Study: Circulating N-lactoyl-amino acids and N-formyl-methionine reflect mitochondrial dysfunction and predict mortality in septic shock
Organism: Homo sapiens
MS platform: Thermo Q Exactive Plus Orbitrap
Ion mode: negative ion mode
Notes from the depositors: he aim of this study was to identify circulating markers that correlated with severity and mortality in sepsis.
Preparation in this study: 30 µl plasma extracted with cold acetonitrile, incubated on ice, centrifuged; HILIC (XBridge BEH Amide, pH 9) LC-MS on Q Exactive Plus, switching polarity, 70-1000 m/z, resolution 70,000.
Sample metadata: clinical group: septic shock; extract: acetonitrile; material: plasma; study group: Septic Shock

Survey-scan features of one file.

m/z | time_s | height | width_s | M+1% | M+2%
316.095 | 121 | 1.1e5 | 12 | - | -
705.314 | 121 | 9.6e4 | 11 | - | -
439.182 | 121 | 7.9e4 | 12 | - | -
158.939 | 121 | 7.5e4 | 19 | - | -
197.043 | 121 | 4.9e4 | 8 | - | -
78.818 | 122 | 2.8e5 | 16 | - | -
707.413 | 122 | 1.7e5 | 12 | - | -
353.216 | 122 | 1.4e5 | 18 | - | -
73.805 | 122 | 8.2e4 | 5 | - | -
78.929 | 122 | 5.0e4 | 15 | - | -
227.129 | 123 | 3.6e5 | 15 | - | -
179.035 | 123 | 2.5e5 | 18 | - | -
198.041 | 123 | 1.9e5 | 9 | - | -
109.041 | 123 | 1.0e5 | 51 | - | -
352.947 | 125 | 6.2e5 | 12 | - | -
124.052 | 125 | 2.9e5 | 13 | - | -
78.918 | 125 | 2.8e5 | 7 | - | -
159.029 | 125 | 1.9e5 | 23 | - | -
353.066 | 125 | 1.8e5 | 9 | - | -
253.073 | 125 | 1.4e5 | 25 | - | -
125.036 | 125 | 1.2e5 | 18 | - | -
433.118 | 126 | 4.9e5 | 13 | 23 | -
207.066 | 126 | 4.1e5 | 8 | - | -
323.019 | 126 | 1.5e5 | 25 | - | -
315.042 | 126 | 9.7e4 | 23 | - | -
178.844 | 127 | 6.1e5 | 12 | - | -
87.045 | 127 | 3.9e5 | 14 | - | -
222.765 | 127 | 1.5e5 | 15 | - | -
224.763 | 127 | 1.0e5 | 12 | - | -
99.007 | 127 | 7.5e4 | 27 | - | -
101.024 | 128 | 4.0e5 | 4 | - | -
113.061 | 128 | 3.7e5 | 7 | - | -
433.057 | 128 | 3.6e5 | 13 | - | -
353.203 | 128 | 2.8e5 | 35 | - | -
435.061 | 128 | 2.8e5 | 12 | - | -
288.620 | 128 | 1.9e5 | 5 | - | -
166.059 | 128 | 1.7e5 | 18 | - | -
435.385 | 128 | 1.2e5 | 9 | - | -
198.114 | 128 | 9.0e4 | 26 | - | -
108.274 | 128 | 8.8e4 | 8 | - | -
